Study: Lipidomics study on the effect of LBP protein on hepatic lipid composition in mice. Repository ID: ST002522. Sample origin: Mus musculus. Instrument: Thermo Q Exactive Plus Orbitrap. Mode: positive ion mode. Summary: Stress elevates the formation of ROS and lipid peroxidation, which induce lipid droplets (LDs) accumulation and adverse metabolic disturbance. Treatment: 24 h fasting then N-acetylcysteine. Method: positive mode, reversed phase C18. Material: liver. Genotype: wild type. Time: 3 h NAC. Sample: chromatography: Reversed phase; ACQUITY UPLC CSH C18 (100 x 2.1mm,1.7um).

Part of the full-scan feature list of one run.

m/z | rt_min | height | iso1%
520.509 | 12.23 | 9.3e5 | -
301.215 | 12.23 | 9.0e5 | -
635.544 | 12.23 | 6.9e5 | -
285.221 | 12.25 | 1.0e7 | 20
927.818 | 12.25 | 8.0e5 | -
682.636 | 12.25 | 6.4e5 | -
902.698 | 12.26 | 5.3e6 | 54
631.620 | 12.26 | 3.3e6 | 21
855.738 | 12.26 | 1.9e6 | 53
848.636 | 12.26 | 1.7e6 | 68
202.667 | 12.26 | 1.3e6 | -
673.573 | 12.26 | 1.1e6 | -
676.587 | 12.26 | 9.9e5 | 61
718.599 | 12.26 | 8.3e5 | -
202.918 | 12.26 | 6.9e5 | -
202.673 | 12.26 | 6.8e5 | -
837.680 | 12.28 | 9.2e6 | 55
788.614 | 12.28 | 3.4e6 | 46
1289.126 | 12.28 | 2.6e6 | 114
638.609 | 12.28 | 2.4e6 | 43
203.921 | 12.28 | 1.9e6 | -
1262.168 | 12.28 | 1.5e6 | 88
948.733 | 12.28 | 1.3e6 | -
734.568 | 12.28 | 1.2e6 | -
203.927 | 12.28 | 1.1e6 | -
204.172 | 12.28 | 1.0e6 | -
1478.269 | 12.28 | 9.7e5 | 102
1240.184 | 12.28 | 7.8e5 | 75
831.693 | 12.28 | 7.2e5 | -
808.620 | 12.30 | 3.4e6 | 48
733.718 | 12.32 | 9.5e6 | 49
1314.200 | 12.32 | 8.4e6 | 106
691.675 | 12.32 | 7.3e6 | 51
1292.218 | 12.32 | 7.2e6 | 91
690.650 | 12.32 | 7.1e6 | -
684.569 | 12.32 | 4.4e6 | 43
604.602 | 12.32 | 4.2e6 | 49
719.701 | 12.32 | 3.2e6 | 46
824.616 | 12.32 | 2.5e6 | 50
1452.252 | 12.32 | 2.2e6 | 84
704.665 | 12.32 | 2.0e6 | 56
610.592 | 12.32 | 1.7e6 | 59
794.606 | 12.32 | 1.3e6 | 55
301.226 | 12.32 | 1.1e6 | -
264.268 | 12.32 | 1.1e6 | -
1431.271 | 12.32 | 8.2e5 | -
876.683 | 12.34 | 6.5e6 | 61
688.585 | 12.34 | 4.5e6 | 55
852.682 | 12.34 | 2.8e6 | 55
690.602 | 12.34 | 1.6e6 | -
903.818 | 12.34 | 1.4e6 | -
1266.200 | 12.34 | 1.1e6 | 95
728.595 | 12.34 | 9.2e5 | -
822.622 | 12.34 | 9.2e5 | 57
930.843 | 12.34 | 7.1e5 | -
602.587 | 12.36 | 1.3e7 | 46
721.716 | 12.36 | 2.2e6 | 62
1288.185 | 12.36 | 1.6e6 | 75
830.662 | 12.36 | 1.2e6 | -
693.541 | 12.36 | 6.7e5 | -
642.580 | 12.38 | 1.0e7 | 45
668.654 | 12.38 | 9.7e6 | 47
707.702 | 12.38 | 1.8e6 | 37
664.634 | 12.38 | 1.2e6 | -
269.211 | 12.38 | 9.2e5 | -
665.657 | 12.38 | 8.9e5 | -
765.576 | 12.38 | 7.5e5 | 46
804.647 | 12.40 | 2.2e6 | 50
960.733 | 12.42 | 1.1e7 | 61
849.681 | 12.42 | 5.8e6 | 53
669.543 | 12.42 | 4.9e6 | 51
774.637 | 12.42 | 1.4e6 | -
982.716 | 12.42 | 1.3e6 | -
206.921 | 12.42 | 7.6e5 | -
858.636 | 12.44 | 5.9e6 | 54
855.691 | 12.44 | 1.4e6 | -
213.163 | 12.44 | 1.2e6 | -
784.622 | 12.44 | 1.1e6 | -
800.653 | 12.44 | 8.9e5 | -
942.723 | 12.44 | 8.9e5 | -
523.450 | 12.44 | 8.1e5 | -
859.726 | 12.44 | 7.3e5 | -
825.671 | 12.46 | 6.4e6 | 26
840.643 | 12.46 | 2.9e6 | 42
801.272 | 12.46 | 1.6e6 | 52
813.612 | 12.46 | 7.2e5 | -
200.424 | 12.48 | 7.9e6 | 13
200.668 | 12.48 | 7.7e6 | -
1624.341 | 12.48 | 4.1e6 | 127
200.674 | 12.48 | 3.8e6 | -
1614.355 | 12.48 | 2.3e6 | 48
1224.001 | 12.48 | 1.8e6 | 132
1213.514 | 12.48 | 1.2e6 | 74
1625.843 | 12.48 | 1.2e6 | 197
1635.389 | 12.48 | 1.2e6 | -
1614.849 | 12.48 | 1.1e6 | -
783.672 | 12.48 | 7.3e5 | -
796.619 | 12.48 | 6.5e5 | -
832.620 | 12.50 | 6.7e6 | 58
676.585 | 12.50 | 2.3e6 | 49
